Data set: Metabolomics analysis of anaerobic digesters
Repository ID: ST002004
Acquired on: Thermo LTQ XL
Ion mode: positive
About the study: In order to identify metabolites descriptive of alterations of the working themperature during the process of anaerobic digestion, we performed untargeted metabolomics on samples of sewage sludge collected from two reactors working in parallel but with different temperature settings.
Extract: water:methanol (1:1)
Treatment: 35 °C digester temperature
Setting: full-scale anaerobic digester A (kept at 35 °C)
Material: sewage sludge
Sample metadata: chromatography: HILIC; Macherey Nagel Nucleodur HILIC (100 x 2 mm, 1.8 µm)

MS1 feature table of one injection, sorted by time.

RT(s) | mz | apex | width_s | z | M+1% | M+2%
903 | 353.907 | 1.1e4 | 21 | - | - | -
903 | 135.101 | 1.1e4 | 18 | - | - | -
903 | 185.021 | 1.1e4 | 19 | - | - | -
903 | 157.998 | 9.7e3 | 12 | - | - | -
904 | 166.114 | 2.6e4 | 45 | - | - | -
904 | 217.105 | 9.2e3 | 5 | - | - | -
904 | 155.154 | 8.2e3 | 11 | - | - | -
904 | 59.059 | 2.1e4 | 10 | - | - | -
904 | 158.985 | 1.8e4 | 17 | - | - | -
904 | 146.095 | 1.0e4 | 5 | - | - | -
906 | 81.520 | 2.0e4 | 18 | - | - | -
907 | 158.012 | 2.6e5 | 32 | - | - | -
907 | 99.091 | 3.7e4 | 19 | - | - | -
907 | 166.116 | 1.2e4 | 8 | - | - | -
907 | 183.548 | 9.3e3 | 7 | - | - | -
907 | 196.003 | 8.3e3 | 4 | - | - | -
908 | 200.019 | 4.0e4 | 9 | - | - | -
908 | 98.975 | 3.7e4 | 5 | - | - | -
908 | 193.143 | 1.9e4 | 8 | - | - | -
908 | 414.928 | 1.6e4 | 82 | - | - | -
908 | 192.544 | 1.4e4 | 33 | - | - | -
908 | 310.092 | 1.3e4 | 28 | - | - | -
908 | 65.019 | 1.3e4 | 19 | - | - | -
909 | 256.973 | 5.2e4 | 55 | - | - | -
909 | 104.992 | 3.0e4 | 25 | - | - | -
909 | 286.106 | 2.1e4 | 19 | - | - | -
909 | 243.287 | 1.0e4 | 8 | - | - | -
909 | 197.955 | 1.0e4 | 22 | - | - | -
909 | 208.557 | 9.6e3 | 12 | - | - | -
909 | 355.991 | 9.3e3 | 7 | - | - | -
910 | 325.073 | 3.0e4 | 44 | - | - | -
910 | 90.526 | 1.2e4 | 12 | - | - | -
910 | 79.990 | 8.3e3 | 4 | - | - | -
911 | 144.982 | 3.7e4 | 80 | - | - | -
911 | 255.939 | 3.3e4 | 36 | - | - | -
911 | 101.070 | 2.0e4 | 33 | - | - | -
911 | 256.951 | 1.9e4 | 11 | - | - | -
911 | 196.903 | 1.1e4 | 15 | - | - | -
911 | 163.968 | 1.0e4 | 14 | - | - | -
911 | 157.974 | 1.6e4 | 15 | - | - | -
911 | 463.303 | 9.1e3 | 6 | - | - | -
911 | 159.015 | 8.6e3 | 6 | - | - | -
911 | 260.957 | 8.4e3 | 12 | - | - | -
912 | 88.075 | 2.6e5 | 14 | - | - | -
912 | 105.042 | 1.9e4 | 4 | - | - | -
912 | 75.099 | 1.7e4 | 25 | - | - | -
913 | 200.031 | 1.5e4 | 14 | - | - | -
913 | 177.006 | 1.1e4 | 15 | - | - | -
913 | 201.071 | 9.9e3 | 5 | - | - | -
914 | 163.132 | 1.5e4 | 71 | - | - | -
914 | 193.143 | 1.1e4 | 23 | - | - | -
914 | 239.106 | 9.1e3 | 38 | - | - | -
915 | 164.140 | 2.0e4 | 15 | - | - | -
915 | 149.117 | 1.1e4 | 19 | - | - | -
916 | 235.944 | 1.4e4 | 12 | - | - | -
916 | 324.061 | 1.3e4 | 27 | - | - | -
916 | 356.472 | 1.1e4 | 12 | - | - | -
917 | 158.986 | 2.5e4 | 7 | - | - | -
917 | 138.938 | 9.2e3 | 8 | - | - | -
917 | 269.101 | 8.6e3 | 18 | - | - | -
918 | 620.793 | 1.9e4 | 17 | - | - | -
918 | 100.112 | 1.4e4 | 37 | - | - | -
918 | 81.520 | 1.1e4 | 7 | - | - | -
918 | 157.997 | 8.9e3 | 7 | - | - | -
919 | 166.114 | 2.5e4 | 34 | - | - | -
919 | 101.071 | 2.2e4 | 8 | - | - | -
919 | 572.943 | 1.0e4 | 24 | - | - | -
919 | 236.945 | 9.7e3 | 25 | - | - | -
920 | 326.065 | 2.7e4 | 30 | - | - | -
920 | 268.103 | 2.2e4 | 27 | - | - | -
920 | 77.004 | 9.6e3 | 20 | - | - | -
920 | 199.941 | 8.3e3 | 11 | - | - | -
921 | 296.966 | 1.2e4 | 10 | - | - | -
922 | 164.100 | 2.3e4 | 6 | - | - | -
922 | 164.094 | 1.3e4 | 8 | - | - | -
922 | 196.901 | 1.3e4 | 35 | - | - | -
922 | 611.586 | 1.0e4 | 8 | - | - | -
923 | 123.091 | 3.2e5 | 30 | - | - | -
923 | 255.955 | 2.6e4 | 10 | 1 | 24 | -
923 | 105.042 | 1.9e4 | 21 | - | - | -
923 | 294.929 | 1.7e4 | 35 | - | - | -
923 | 89.071 | 1.2e4 | 12 | - | - | -
923 | 638.003 | 9.9e3 | 10 | - | - | -
923 | 201.071 | 8.2e3 | 5 | - | - | -
924 | 164.107 | 1.4e5 | 5 | - | - | -
924 | 200.018 | 4.7e4 | 5 | - | - | -
924 | 200.028 | 3.4e4 | 4 | - | - | -
924 | 286.106 | 2.7e4 | 12 | - | - | -
924 | 164.140 | 2.1e4 | 8 | - | - | -
924 | 135.101 | 1.2e4 | 18 | - | - | -
925 | 81.987 | 3.5e4 | 11 | - | - | -
925 | 118.086 | 1.7e4 | 15 | - | - | -
925 | 202.028 | 1.3e4 | 10 | - | - | -
925 | 200.013 | 1.0e4 | 12 | - | - | -
925 | 191.022 | 9.1e3 | 28 | - | - | -
925 | 165.965 | 8.3e3 | 8 | - | - | -
926 | 104.992 | 1.9e4 | 9 | - | - | -
927 | 99.091 | 3.6e4 | 88 | - | - | -
927 | 629.397 | 2.2e4 | 5 | - | - | -
927 | 164.079 | 1.9e4 | 5 | - | - | -
927 | 309.097 | 1.6e4 | 17 | - | - | -
927 | 325.068 | 1.4e4 | 9 | - | - | -
927 | 164.095 | 1.4e4 | 32 | - | - | -
927 | 60.057 | 1.1e4 | 11 | - | - | -
928 | 114.091 | 1.9e4 | 12 | - | - | -
928 | 90.525 | 1.0e4 | 24 | - | - | -
929 | 88.075 | 2.9e5 | 17 | - | - | -
929 | 268.097 | 3.2e4 | 4 | - | - | -
929 | 164.140 | 2.1e4 | 11 | - | - | -
929 | 164.091 | 1.3e4 | 15 | - | - | -
929 | 207.159 | 1.0e4 | 6 | - | - | -
930 | 120.966 | 4.0e4 | 9 | - | - | -
930 | 286.120 | 2.6e4 | 20 | - | - | -
930 | 130.161 | 1.8e4 | 5 | - | - | -
931 | 164.095 | 1.7e4 | 17 | - | - | -
931 | 200.012 | 8.7e3 | 9 | - | - | -
932 | 96.921 | 1.1e4 | 12 | - | - | -
932 | 620.592 | 9.2e3 | 12 | - | - | -
933 | 207.159 | 1.5e4 | 38 | - | - | -
933 | 82.026 | 1.1e4 | 13 | - | - | -
934 | 114.091 | 2.7e4 | 40 | - | - | -
934 | 268.103 | 2.5e4 | 12 | - | - | -
934 | 77.071 | 1.9e4 | 52 | - | - | -
934 | 200.032 | 1.3e4 | 10 | - | - | -
934 | 252.938 | 1.2e4 | 5 | - | - | -
934 | 157.996 | 9.7e3 | 11 | - | - | -
935 | 297.965 | 5.5e4 | 124 | - | - | -
935 | 620.994 | 1.9e4 | 5 | - | - | -
935 | 87.091 | 1.5e4 | 9 | - | - | -
935 | 176.139 | 8.3e3 | 20 | - | - | -
935 | 104.992 | 1.8e4 | 5 | - | - | -
935 | 262.042 | 1.6e4 | 14 | - | - | -
935 | 255.989 | 1.4e4 | 12 | - | - | -
935 | 200.014 | 1.4e4 | 12 | - | - | -
936 | 158.012 | 1.8e5 | 58 | - | - | -
936 | 146.093 | 2.7e4 | 7 | - | - | -
937 | 200.019 | 3.5e4 | 14 | - | - | -
937 | 158.985 | 1.7e4 | 12 | - | - | -
937 | 267.172 | 1.5e4 | 8 | - | - | -
937 | 256.949 | 1.4e4 | 16 | - | - | -
937 | 81.520 | 1.3e4 | 31 | - | - | -
938 | 377.007 | 1.9e4 | 25 | - | - | -
938 | 109.978 | 8.8e3 | 7 | - | - | -
939 | 99.091 | 3.0e4 | 12 | - | - | -
939 | 118.086 | 1.7e4 | 13 | - | - | -
939 | 309.098 | 1.5e4 | 16 | - | - | -
939 | 135.101 | 8.9e3 | 8 | - | - | -
940 | 164.099 | 2.8e4 | 19 | - | - | -
940 | 164.121 | 1.9e4 | 33 | - | - | -
940 | 289.113 | 1.2e4 | 45 | - | - | -
940 | 353.907 | 1.2e4 | 11 | - | - | -
940 | 257.942 | 8.7e3 | 10 | - | - | -
940 | 269.101 | 8.5e3 | 11 | - | - | -
941 | 303.068 | 1.5e4 | 24 | - | - | -
941 | 77.004 | 8.9e3 | 15 | - | - | -
942 | 200.019 | 2.4e4 | 13 | - | - | -
942 | 200.030 | 1.2e4 | 5 | - | - | -
942 | 195.918 | 1.1e4 | 12 | - | - | -
942 | 463.302 | 1.0e4 | 20 | - | - | -
942 | 89.079 | 1.0e4 | 35 | - | - | -
943 | 81.988 | 2.4e4 | 14 | - | - | -
943 | 146.094 | 2.2e4 | 9 | - | - | -
943 | 247.454 | 1.5e4 | 41 | - | - | -
943 | 165.965 | 1.5e4 | 5 | - | - | -
943 | 158.987 | 1.2e4 | 15 | - | - | -
943 | 298.994 | 9.5e3 | 7 | - | - | -
943 | 200.027 | 2.7e4 | 14 | - | - | -
943 | 101.071 | 2.1e4 | 22 | - | - | -
943 | 196.902 | 1.8e4 | 11 | - | - | -
943 | 286.122 | 1.8e4 | 6 | - | - | -
943 | 65.019 | 1.3e4 | 20 | - | - | -
943 | 294.966 | 9.3e3 | 8 | - | - | -
943 | 252.938 | 8.3e3 | 8 | - | - | -
944 | 241.528 | 2.7e4 | 15 | - | - | -
944 | 193.143 | 1.9e4 | 14 | - | - | -
944 | 118.086 | 1.8e4 | 28 | - | - | -
945 | 286.107 | 2.2e4 | 20 | - | - | -
945 | 164.124 | 1.3e4 | 6 | - | - | -
945 | 200.042 | 1.2e4 | 59 | - | - | -
946 | 310.092 | 1.1e4 | 32 | - | - | -
946 | 143.994 | 8.7e3 | 11 | - | - | -
946 | 306.264 | 8.6e3 | 7 | - | - | -
947 | 64.016 | 1.0e4 | 5 | - | - | -
947 | 235.944 | 8.5e3 | 12 | - | - | -
948 | 294.895 | 2.1e4 | 11 | - | - | -
948 | 147.097 | 8.5e3 | 16 | - | - | -
949 | 164.106 | 9.1e4 | 12 | - | - | -
949 | 98.975 | 2.3e4 | 6 | - | - | -
949 | 141.113 | 1.6e4 | 34 | - | - | -
949 | 75.099 | 1.4e4 | 45 | - | - | -
950 | 124.086 | 4.1e4 | 137 | - | - | -
950 | 305.087 | 1.4e4 | 10 | - | - | -
951 | 164.103 | 4.0e4 | 4 | - | - | -
951 | 479.276 | 1.1e4 | 14 | - | - | -
951 | 177.007 | 1.0e4 | 17 | - | - | -
951 | 164.116 | 4.8e4 | 19 | - | - | -
951 | 419.276 | 1.3e4 | 21 | - | - | -
951 | 655.814 | 1.2e4 | 14 | - | - | -
952 | 307.488 | 1.3e4 | 13 | - | - | -
953 | 324.061 | 1.1e4 | 7 | - | - | -
